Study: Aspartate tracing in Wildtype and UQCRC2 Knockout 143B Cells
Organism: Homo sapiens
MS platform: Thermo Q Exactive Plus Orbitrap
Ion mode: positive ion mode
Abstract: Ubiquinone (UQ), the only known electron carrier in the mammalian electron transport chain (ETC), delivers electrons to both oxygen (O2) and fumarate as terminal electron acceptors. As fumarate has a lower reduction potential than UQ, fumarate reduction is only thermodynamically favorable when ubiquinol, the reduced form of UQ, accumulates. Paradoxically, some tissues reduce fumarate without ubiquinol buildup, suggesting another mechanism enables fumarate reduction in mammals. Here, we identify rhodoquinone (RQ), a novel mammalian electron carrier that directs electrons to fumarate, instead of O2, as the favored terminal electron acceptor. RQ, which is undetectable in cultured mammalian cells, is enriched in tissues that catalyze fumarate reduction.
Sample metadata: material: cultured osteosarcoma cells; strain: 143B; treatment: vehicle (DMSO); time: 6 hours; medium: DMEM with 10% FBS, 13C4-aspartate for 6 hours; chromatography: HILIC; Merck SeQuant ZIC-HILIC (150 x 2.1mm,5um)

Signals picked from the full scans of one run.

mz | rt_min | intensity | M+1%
118.086 | 11.51 | 1.2e6 | -
130.159 | 11.53 | 2.7e6 | -
116.071 | 11.61 | 4.7e5 | -
133.097 | 11.63 | 4.2e5 | -
131.086 | 11.68 | 9.3e5 | -
74.097 | 11.70 | 9.6e6 | -
171.149 | 11.70 | 8.1e6 | -
89.079 | 11.70 | 5.0e5 | -
74.097 | 11.78 | 9.7e6 | -
123.040 | 11.78 | 1.1e6 | -
74.097 | 11.85 | 1.0e7 | -
161.128 | 11.85 | 2.9e5 | -
130.159 | 12.07 | 2.6e6 | -
215.154 | 12.07 | 3.1e5 | 15
171.149 | 12.09 | 8.1e6 | -
123.055 | 12.12 | 3.8e6 | -
123.040 | 12.16 | 1.2e6 | -
144.982 | 12.16 | 9.9e5 | -
123.055 | 12.21 | 3.8e6 | -
88.076 | 12.29 | 1.1e7 | -
74.097 | 12.29 | 1.0e7 | -
130.159 | 12.29 | 2.8e6 | -
74.097 | 12.55 | 9.6e6 | -
74.097 | 12.63 | 1.0e7 | -
171.149 | 12.63 | 8.2e6 | -
147.113 | 12.63 | 3.9e6 | 7
123.055 | 12.63 | 3.9e6 | -
130.159 | 12.63 | 2.9e6 | -
113.108 | 12.63 | 2.1e6 | -
137.071 | 12.63 | 1.7e6 | -
246.181 | 12.63 | 8.0e5 | -
114.128 | 12.63 | 4.0e5 | -
130.086 | 12.65 | 2.7e6 | 6
84.081 | 12.65 | 1.4e6 | 5
88.076 | 12.70 | 1.1e7 | -
74.097 | 12.70 | 1.0e7 | -
215.154 | 12.77 | 3.7e5 | -
344.058 | 12.82 | 7.8e5 | 16
367.134 | 12.82 | 3.9e5 | 17
322.076 | 12.84 | 2.0e6 | 13
304.066 | 12.84 | 3.2e5 | 12
130.159 | 12.89 | 2.8e6 | -
88.076 | 12.92 | 1.1e7 | 5
100.112 | 12.92 | 2.2e6 | -
131.086 | 12.94 | 9.2e5 | -
118.086 | 12.99 | 1.1e6 | -
88.076 | 13.06 | 1.1e7 | -
123.040 | 13.06 | 1.2e6 | 12
157.079 | 13.09 | 3.0e5 | -
137.076 | 13.11 | 3.0e5 | -
74.097 | 13.18 | 1.0e7 | -
171.149 | 13.18 | 8.5e6 | -
123.055 | 13.18 | 4.1e6 | -
113.107 | 13.18 | 1.9e6 | -
94.065 | 13.18 | 3.2e5 | -
137.071 | 13.21 | 4.4e7 | 0
175.119 | 13.21 | 1.2e7 | 7
138.074 | 13.21 | 3.4e6 | 3
118.086 | 13.21 | 1.0e6 | 7
131.085 | 13.21 | 9.9e5 | -
88.076 | 13.28 | 1.1e7 | 5
149.023 | 13.35 | 1.7e6 | -
157.079 | 13.35 | 4.1e5 | -
118.086 | 13.38 | 1.1e6 | -
74.097 | 13.45 | 9.8e6 | -
88.022 | 13.47 | 6.9e5 | -
130.159 | 13.50 | 2.8e6 | -
215.154 | 13.50 | 3.0e5 | -
123.040 | 13.52 | 1.2e6 | 13
88.076 | 13.55 | 1.1e7 | 5
74.097 | 13.59 | 1.0e7 | -
74.097 | 13.67 | 1.0e7 | -
123.040 | 13.81 | 1.3e6 | -
215.154 | 13.86 | 3.2e5 | -
157.079 | 13.86 | 3.0e5 | -
74.097 | 14.03 | 1.0e7 | 0
130.159 | 14.03 | 2.9e6 | -
100.112 | 14.03 | 2.2e6 | -
113.108 | 14.03 | 1.8e6 | -
88.076 | 14.08 | 1.1e7 | -
157.079 | 14.08 | 3.0e5 | -
171.149 | 14.15 | 8.0e6 | -
123.055 | 14.15 | 4.2e6 | -
74.097 | 14.30 | 1.0e7 | -
113.107 | 14.30 | 1.9e6 | -
123.040 | 14.30 | 1.1e6 | -
130.159 | 14.32 | 2.8e6 | -
171.149 | 14.42 | 8.1e6 | -
123.040 | 14.42 | 1.2e6 | 14
74.097 | 14.44 | 1.0e7 | -
123.055 | 14.47 | 4.2e6 | -
88.076 | 14.57 | 1.1e7 | -
171.149 | 14.59 | 8.2e6 | -
130.159 | 14.59 | 2.7e6 | -
123.040 | 14.59 | 1.3e6 | -
88.076 | 14.71 | 1.1e7 | -
130.159 | 14.76 | 2.8e6 | -
118.086 | 14.76 | 1.0e6 | -
88.076 | 14.88 | 1.0e7 | -
74.097 | 14.88 | 1.0e7 | -
215.154 | 14.98 | 8.1e5 | -
104.107 | 14.98 | 3.4e5 | -
74.097 | 15.13 | 9.6e6 | -
171.149 | 15.15 | 8.1e6 | -
100.112 | 15.30 | 2.3e6 | -
74.097 | 15.44 | 1.0e7 | -
215.154 | 15.51 | 6.5e5 | 16
123.040 | 15.54 | 1.2e6 | -
88.076 | 15.56 | 1.1e7 | -
74.097 | 15.71 | 9.5e6 | -
74.097 | 15.76 | 1.0e7 | -
130.159 | 15.78 | 2.7e6 | -
123.040 | 15.78 | 1.2e6 | -
171.149 | 15.93 | 8.0e6 | -
118.086 | 15.95 | 8.8e5 | -
88.076 | 15.98 | 1.2e7 | -
74.097 | 15.98 | 1.1e7 | -
130.159 | 16.00 | 2.8e6 | -
74.097 | 16.22 | 1.0e7 | -
123.055 | 16.22 | 4.5e6 | -
113.107 | 16.22 | 2.0e6 | -
118.086 | 16.22 | 8.7e5 | -
